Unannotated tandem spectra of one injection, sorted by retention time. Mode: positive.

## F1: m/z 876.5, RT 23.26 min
421.4	4
427.2	4
457.2	5
551.2	4
590.1	4
661.3	3
681.5	3
769.5	2
787.4	11
805.4	18
822.8	4
823.4	44
841.4	31
876.5	100

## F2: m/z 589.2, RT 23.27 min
264.8	12
289.1	100
290.4	6
363.1	21
364.2	7
389.3	6
390.9	6
461.1	9
501.1	8
529.3	37
530.3	13
553.3	10
571.2	57
572.3	6

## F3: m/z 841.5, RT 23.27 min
521.1	9
543.5	12
577.2	8
665.4	27
695.4	16
707.5	15
731.7	10
760.7	14
769.2	14
778.5	8
795.4	10
805.4	40
823.3	100
841.5	97

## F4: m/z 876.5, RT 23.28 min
349.1	15
409.1	14
418.7	15
440.4	34
551.3	14
561.3	21
707.6	17
728.1	14
758.9	16
788.5	50
806.2	100
818.1	20
824.4	98
842.2	35

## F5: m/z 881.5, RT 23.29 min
522.2	18
533.1	11
535.7	14
539.2	44
739.6	14
751.6	12
819.6	11
823.1	11
837.3	100
838.3	27
853.5	15
863.4	33
864.1	23
864.7	23

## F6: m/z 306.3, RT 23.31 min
145.0	6
200.1	4
216.9	6
260.2	3
263.0	4
264.6	3
265.1	6
288.2	5
288.9	100
306.3	23

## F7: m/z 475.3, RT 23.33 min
331.4	5
368.7	5
393.5	6
394.2	11
406.9	5
414.2	5
421.1	3
432.2	4
433.8	3
439.3	3
456.4	3
457.2	24
458.5	3
475.4	100

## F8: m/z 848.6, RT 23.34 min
335.0	16
353.4	11
591.6	14
596.2	8
649.6	4
766.8	2
780.4	12
790.9	27
831.1	13
848.4	100

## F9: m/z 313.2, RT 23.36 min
137.2	6
208.1	4
213.1	7
225.0	3
257.4	7
268.1	13
271.9	7
277.0	6
295.1	21
296.1	4
297.2	4
298.3	4
303.9	6
313.2	100

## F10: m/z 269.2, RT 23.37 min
81.0	5
107.0	45
121.1	4
123.1	6
155.0	46
163.0	5
187.2	5
199.0	6
209.2	10
219.2	12
228.3	5
233.1	8
251.1	100
269.1	23

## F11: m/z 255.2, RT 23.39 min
87.9	12
130.0	100
156.0	13
237.1	8
255.3	3

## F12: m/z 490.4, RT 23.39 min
259.0	45
306.2	38
313.3	25
316.8	22
370.4	29
395.7	35
408.4	59
430.4	41
431.4	78
445.2	49
472.3	100
473.0	22
480.4	43
490.5	66

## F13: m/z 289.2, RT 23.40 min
109.1	25
145.2	35
148.0	13
215.3	14
217.1	13
217.9	16
221.0	42
225.3	16
247.5	48
253.4	16
257.1	18
268.4	27
271.1	100
289.3	55

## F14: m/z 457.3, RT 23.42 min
257.0	4
313.2	38
314.2	11
339.2	3
345.2	2
369.3	19
396.9	4
399.3	4
411.4	2
416.1	5
421.4	6
437.2	2
439.0	12
457.3	100

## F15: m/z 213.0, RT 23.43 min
88.0	14
94.0	29
119.0	62
120.0	17
157.2	13
167.0	33
170.1	75
171.1	28
171.9	11
181.2	12
185.0	17
192.1	12
195.1	100
213.1	25

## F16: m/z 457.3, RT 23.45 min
313.1	50
314.3	6
325.4	2
359.3	2
369.2	17
370.2	5
412.3	2
425.3	3
440.1	4
441.4	2
457.3	100

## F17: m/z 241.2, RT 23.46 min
81.0	47
83.0	18
95.1	34
107.0	16
108.9	100
120.9	39
122.9	88
127.0	13
135.0	57
149.1	83
163.2	15
205.2	85
223.1	65
241.3	48

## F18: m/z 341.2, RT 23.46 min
229.0	13
230.1	10
285.1	61
286.1	100
324.1	4

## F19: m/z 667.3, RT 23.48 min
460.1	22
466.9	32
474.6	20
495.2	31
511.4	27
523.3	24
524.4	32
529.3	100
536.5	32
547.0	23
551.6	22
585.3	19
598.9	48
649.2	39

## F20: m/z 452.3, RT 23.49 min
145.1	7
155.1	5
273.0	5
284.2	8
317.2	95
318.2	40
352.9	6
385.2	3
411.2	20
412.2	4
417.1	5
419.4	3
435.1	100
436.0	96

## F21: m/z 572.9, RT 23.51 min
316.9	30
317.9	10
318.9	100
347.1	4
437.1	3
454.7	5
513.3	4
554.0	8
555.1	23

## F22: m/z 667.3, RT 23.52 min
278.3	49
488.4	44
525.5	65
526.5	47
557.5	43
587.1	52
588.2	44
599.1	27
607.4	48
609.2	100
610.8	30
621.9	65
650.6	35
667.6	42

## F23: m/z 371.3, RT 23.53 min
111.1	7
128.9	100
146.9	92
241.0	26
258.5	36
259.1	96
315.2	8
327.1	12
328.0	7
329.0	10
329.8	18
353.1	41
354.3	18
371.3	38

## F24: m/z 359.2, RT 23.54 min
239.2	2
247.1	3
251.2	4
276.3	2
278.3	7
287.2	5
313.2	5
318.0	11
323.2	6
328.2	3
340.3	3
341.1	42
342.1	14
359.3	100

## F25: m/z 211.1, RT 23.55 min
137.0	15
155.0	100
165.0	4
193.0	54

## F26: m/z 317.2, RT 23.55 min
154.9	8
159.2	7
173.1	25
189.2	10
195.1	5
215.1	7
243.2	7
253.2	29
257.3	15
263.2	9
271.4	26
281.1	12
289.2	5
299.1	100

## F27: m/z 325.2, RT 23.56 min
268.2	24
269.1	100
297.2	4
307.1	5
325.2	13

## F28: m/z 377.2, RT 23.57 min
232.1	10
253.1	5
265.2	8
277.3	5
289.3	53
304.2	11
305.4	7
307.3	100
317.2	20
335.2	15
336.3	12
359.2	10
360.4	9
377.4	23

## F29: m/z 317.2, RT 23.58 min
164.3	7
173.1	6
186.5	4
190.0	7
206.3	4
212.0	11
231.9	4
254.1	18
264.3	11
272.3	11
282.3	13
286.1	12
291.3	6
300.3	100

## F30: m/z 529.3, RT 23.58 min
327.2	16
328.2	21
335.0	31
397.3	14
447.4	20
449.1	10
451.0	38
469.0	12
474.9	10
491.0	65
510.4	25
511.1	100
512.4	12
519.7	45

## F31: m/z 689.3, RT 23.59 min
265.0	5
321.1	6
339.1	15
364.4	8
475.4	4
535.3	100
547.6	10
557.1	5
571.6	9
597.2	11
616.6	4
629.2	6
634.5	6
671.1	16

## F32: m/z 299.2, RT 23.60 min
169.0	10
173.1	12
197.1	6
225.1	11
229.2	6
239.1	7
243.2	7
253.2	92
255.2	7
257.1	8
263.2	20
267.2	5
271.3	6
281.1	100

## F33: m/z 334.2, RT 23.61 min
155.2	12
173.2	21
185.0	7
207.2	7
243.4	6
252.3	6
253.1	40
263.1	10
281.3	22
292.3	10
299.1	100
316.1	18
317.1	94
334.1	47

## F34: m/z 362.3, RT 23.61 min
159.0	20
247.1	32
251.3	20
280.3	26
285.1	20
289.1	18
299.4	19
301.0	17
306.0	29
320.7	28
321.3	31
341.1	19
344.1	61
362.4	100

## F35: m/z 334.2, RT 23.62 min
167.0	18
181.3	19
187.0	24
204.9	19
225.1	24
254.1	37
264.4	20
265.1	22
289.3	17
299.3	48
300.3	35
317.2	99
318.1	100
334.3	26

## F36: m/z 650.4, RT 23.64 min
257.4	28
261.5	12
289.0	14
334.8	38
487.0	35
513.1	10
544.3	25
568.5	74
590.9	36
614.4	39
616.7	27
631.8	16
632.8	48
640.7	100

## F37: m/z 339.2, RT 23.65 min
160.9	13
210.9	20
233.2	33
245.0	10
256.3	62
257.3	21
279.2	19
293.2	14
295.3	23
303.2	13
304.5	16
307.3	12
321.3	100
339.4	22

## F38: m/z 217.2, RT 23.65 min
72.9	12
80.9	11
145.2	13
147.1	11
157.1	17
161.2	11
175.0	54
175.8	61
185.0	25
189.1	20
196.6	14
199.0	39
199.9	13
217.1	100

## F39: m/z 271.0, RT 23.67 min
200.2	3
214.2	5
215.1	4
225.9	100
252.3	5
253.2	11
271.1	5

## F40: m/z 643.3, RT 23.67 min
301.2	18
342.0	16
374.2	32
430.9	24
561.2	32
575.1	15
593.3	31
596.8	15
605.1	20
625.0	100
625.6	29
626.3	26
632.4	35
643.5	13

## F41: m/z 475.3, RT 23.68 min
183.1	4
201.3	4
313.3	69
317.3	5
355.2	7
394.6	4
406.9	5
414.4	7
429.1	4
433.0	4
434.2	8
457.0	14
457.5	13
475.4	100

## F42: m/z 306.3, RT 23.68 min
145.1	12
185.1	6
219.4	9
221.0	6
226.1	4
256.0	6
264.8	16
266.1	5
278.2	5
287.9	14
288.6	31
289.1	100
291.3	4
306.3	44

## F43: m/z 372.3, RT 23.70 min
129.1	14
221.3	11
242.4	15
244.6	19
246.2	13
259.1	23
260.2	43
296.6	11
315.5	13
327.3	17
330.2	16
354.3	63
363.8	16
372.4	100

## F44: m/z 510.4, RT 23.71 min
203.9	27
250.9	22
300.3	24
324.7	39
332.2	22
340.3	63
365.3	29
397.7	23
450.9	26
461.3	61
475.2	56
492.8	100
493.4	46
510.4	26

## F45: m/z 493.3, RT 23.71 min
170.9	8
305.1	6
343.2	6
348.9	10
381.1	31
412.1	15
433.2	7
435.6	7
436.6	14
448.0	10
457.1	10
474.9	13
484.2	6
493.3	100

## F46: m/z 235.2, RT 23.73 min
123.0	3
179.0	42
180.1	100

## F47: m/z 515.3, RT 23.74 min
184.9	43
203.1	42
264.3	36
291.4	56
350.4	57
355.3	38
433.6	57
471.3	60
473.9	65
478.8	41
496.8	52
497.4	100
515.0	44
515.5	52

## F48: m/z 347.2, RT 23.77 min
200.0	50
201.3	25
218.9	11
225.1	21
237.4	29
250.1	19
255.2	18
264.1	38
265.1	51
287.5	41
304.0	15
319.9	16
329.0	100
347.1	33

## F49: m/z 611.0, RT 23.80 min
316.9	20
318.0	13
318.9	100
357.9	4
552.2	3
555.6	4
584.5	7

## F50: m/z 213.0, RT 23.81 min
88.0	7
93.9	19
95.0	7
118.9	49
135.2	8
152.1	9
166.9	18
170.1	100
171.1	25
171.7	18
177.2	9
185.3	11
195.0	84
213.1	49

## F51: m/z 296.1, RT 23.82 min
217.0	100
218.0	24
296.1	14

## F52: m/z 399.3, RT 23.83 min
199.1	27
200.0	15
299.1	66
300.1	100
358.9	13
383.3	4
399.4	6

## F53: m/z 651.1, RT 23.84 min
357.0	18
358.0	18
359.0	100
374.7	4
376.8	16

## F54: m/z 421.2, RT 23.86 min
146.9	16
203.0	7
221.0	6
321.2	100
322.1	23

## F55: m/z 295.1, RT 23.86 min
217.0	51
218.0	100
219.0	80
220.1	4
241.1	6
261.0	4
278.3	3
279.1	25

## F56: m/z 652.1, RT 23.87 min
357.0	89
357.9	100
358.9	27
374.8	17
375.8	14
388.1	5
399.1	7
489.1	8
523.2	5
557.9	8
607.0	6
615.2	7
633.6	5
634.4	5

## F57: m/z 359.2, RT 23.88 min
198.9	4
200.3	6
247.1	7
251.4	5
281.3	7
295.2	6
313.2	7
317.2	21
318.0	11
341.1	31
342.1	10
344.3	6
345.5	5
359.3	100

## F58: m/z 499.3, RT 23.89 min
195.1	19
279.0	13
317.1	26
332.2	39
349.1	19
382.8	34
385.1	21
399.0	100
425.2	20
428.4	13
453.2	15
458.0	63
481.3	97
499.2	14

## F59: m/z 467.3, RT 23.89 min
164.1	7
300.1	100
318.1	5
390.5	4
399.2	12
407.4	8
408.3	6
413.3	8
448.3	6
449.5	12
450.2	5
457.6	4
458.7	9
467.4	5

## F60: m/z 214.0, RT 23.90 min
93.9	20
111.1	16
118.9	19
130.1	22
158.0	25
170.3	10
172.1	16
172.9	98
185.2	10
186.2	10
193.2	20
195.1	63
196.0	34
214.2	100

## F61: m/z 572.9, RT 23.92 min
234.9	4
317.0	28
317.9	15
319.0	100
385.3	4
411.3	17
412.2	7
453.4	5
509.3	4
512.7	10
519.2	6
531.3	5
545.7	5
555.2	23

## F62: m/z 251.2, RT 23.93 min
130.9	6
171.1	6
173.1	5
181.1	3
185.1	100
195.0	18
223.1	5
233.1	13
234.1	3
251.1	18

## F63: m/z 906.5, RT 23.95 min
576.4	42
605.2	53
790.5	29
813.4	8
845.2	76
906.6	100

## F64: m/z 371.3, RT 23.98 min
111.1	10
128.9	51
146.9	42
189.3	5
241.0	53
259.0	100
297.1	5
312.1	5
321.3	5
329.8	9
335.1	9
342.2	6
353.2	23
371.3	35

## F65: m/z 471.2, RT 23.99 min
177.0	16
218.1	50
261.9	10
304.2	13
325.2	15
412.4	11
413.0	8
413.5	12
425.1	11
430.1	100
450.8	9
452.4	8
453.2	56
471.5	9

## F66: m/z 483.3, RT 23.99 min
232.2	24
254.0	35
300.1	27
311.3	47
434.1	28
436.4	36
441.4	39
447.2	29
464.7	23
465.3	100
473.4	24
474.4	32
474.9	44
483.6	51

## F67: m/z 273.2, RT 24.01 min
135.2	20
171.0	20
173.2	10
213.2	14
215.3	9
226.9	12
228.0	100
230.1	10
231.1	8
241.1	8
245.1	9
246.1	10
255.2	63
273.2	17

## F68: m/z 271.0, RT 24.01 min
166.0	4
225.9	100
252.3	4
253.1	11

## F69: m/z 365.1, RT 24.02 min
143.2	15
239.1	20
243.1	74
269.8	18
282.5	20
301.0	22
302.5	16
305.2	32
319.1	19
323.6	47
344.2	42
346.5	22
347.3	66
365.1	100

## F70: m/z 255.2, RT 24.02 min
87.9	100
109.1	6
130.0	36
149.2	5
153.2	5
185.1	13
191.2	5
212.8	5
219.2	16
227.2	5
231.9	7
237.1	46
238.1	8
255.2	20

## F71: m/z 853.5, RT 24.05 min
295.4	6
311.6	10
525.2	7
685.2	10
729.3	6
735.1	10
750.2	5
791.0	2
793.4	18
817.4	22
828.1	17
834.9	2
835.5	15
853.3	100

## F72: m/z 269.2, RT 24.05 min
95.1	7
107.0	60
139.2	6
155.2	30
185.3	6
197.2	6
213.1	10
214.1	11
214.9	5
219.2	26
226.2	5
233.1	6
251.1	100
269.2	18

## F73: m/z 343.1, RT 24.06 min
163.1	100
227.1	16
229.1	9
260.1	10
271.8	10
290.3	9
293.2	10
297.2	24
301.3	11
307.0	16
314.7	17
325.2	97
326.4	16
343.1	38

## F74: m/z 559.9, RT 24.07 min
236.7	100
260.2	32
307.5	44
389.3	35
431.4	32
444.0	62
486.1	37
510.6	41
513.3	50
531.0	59
541.2	84
543.1	62
551.1	87
551.7	49

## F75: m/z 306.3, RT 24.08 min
145.2	5
216.5	7
224.2	6
261.2	6
263.1	3
265.0	14
280.1	3
288.1	12
289.0	100
306.3	40

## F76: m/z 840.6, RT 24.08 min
512.3	3
528.3	9
596.1	5
822.0	13
822.6	100
823.6	7
840.5	43

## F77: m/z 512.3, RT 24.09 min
218.9	14
270.3	21
346.3	36
362.1	13
373.4	12
378.3	11
391.2	13
396.7	13
409.2	16
452.2	9
453.2	17
463.3	37
494.4	29
495.2	100

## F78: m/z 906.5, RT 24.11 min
350.8	75
411.1	52
507.1	59
567.1	12
598.9	57
600.7	34
605.1	22
732.8	21
751.7	73
755.5	100
786.5	19
852.3	16
868.9	27
889.9	37

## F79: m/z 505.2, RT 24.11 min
181.1	8
195.0	81
212.3	5
256.7	9
269.2	10
319.0	27
320.5	5
381.6	7
386.7	12
403.3	5
441.9	22
447.1	12
459.2	6
487.3	100

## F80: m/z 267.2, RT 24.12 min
157.1	4
185.1	100
211.1	10
221.2	4
249.2	11

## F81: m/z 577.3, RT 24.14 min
187.0	5
241.2	15
259.1	15
277.1	5
329.1	5
351.2	39
352.4	7
394.4	7
409.3	9
495.1	6
505.2	5
533.4	7
558.5	12
559.2	100

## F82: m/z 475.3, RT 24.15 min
361.5	1
390.5	2
395.0	1
407.2	3
414.2	3
415.4	2
427.7	1
432.2	6
433.4	5
438.9	2
456.4	1
457.3	13
458.3	3
475.3	100

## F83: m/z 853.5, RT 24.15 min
301.2	45
324.3	91
373.3	57
626.2	57
647.0	60
668.4	38
670.8	54
698.6	75
796.5	36
816.2	35
818.3	59
836.4	42
837.5	61
853.4	100

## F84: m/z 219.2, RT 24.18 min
109.0	4
121.0	9
123.0	5
135.0	26
145.0	14
161.0	12
163.1	100
177.1	19
177.9	12
191.1	6
201.1	11
203.1	66
204.2	5
219.1	63

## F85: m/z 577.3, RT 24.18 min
241.3	9
242.3	8
259.4	8
260.3	6
333.1	13
334.3	6
351.2	34
352.3	34
496.4	5
546.7	9
559.2	100
560.2	69
561.6	6
577.5	4

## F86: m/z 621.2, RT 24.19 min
199.1	19
252.9	16
270.9	94
289.1	72
345.0	100
423.2	17
505.4	45
538.2	16
555.5	17
586.1	19
591.4	33
603.1	41
611.5	18
621.4	61

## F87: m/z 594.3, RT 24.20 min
241.2	5
259.4	6
333.1	12
351.3	11
375.2	3
511.2	6
512.5	3
535.3	8
549.4	4
559.2	100
563.0	4
576.2	5
577.2	18

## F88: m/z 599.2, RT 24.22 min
323.0	5
341.0	20
361.5	8
373.1	26
374.2	42
423.4	4
502.6	6
511.4	4
520.2	4
554.2	5
568.3	6
581.2	31
582.3	100
599.6	4

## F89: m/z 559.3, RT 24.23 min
177.3	22
241.2	100
259.4	88
260.3	24
283.4	26
315.2	59
333.2	61
440.5	22
499.1	38
536.6	36
540.5	30
541.3	59
549.7	72
559.5	37

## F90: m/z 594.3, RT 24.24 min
259.3	7
300.5	7
333.1	6
334.3	10
351.3	6
352.3	35
512.5	15
559.2	18
559.7	8
560.4	100
576.9	15
578.1	44
586.3	8
594.6	8

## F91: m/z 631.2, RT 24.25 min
331.1	14
333.5	7
372.9	7
403.1	3
405.1	13
447.0	3
511.8	3
521.3	5
612.2	4
613.1	100
614.4	6

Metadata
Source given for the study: sea water
MS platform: TSQ Vantage (Thermo Scientific)
Sample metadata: method: reverse phase LC, TSQ Vantage SRM, ESI; material: surface seawater; setting: coastal bay, surface water
Data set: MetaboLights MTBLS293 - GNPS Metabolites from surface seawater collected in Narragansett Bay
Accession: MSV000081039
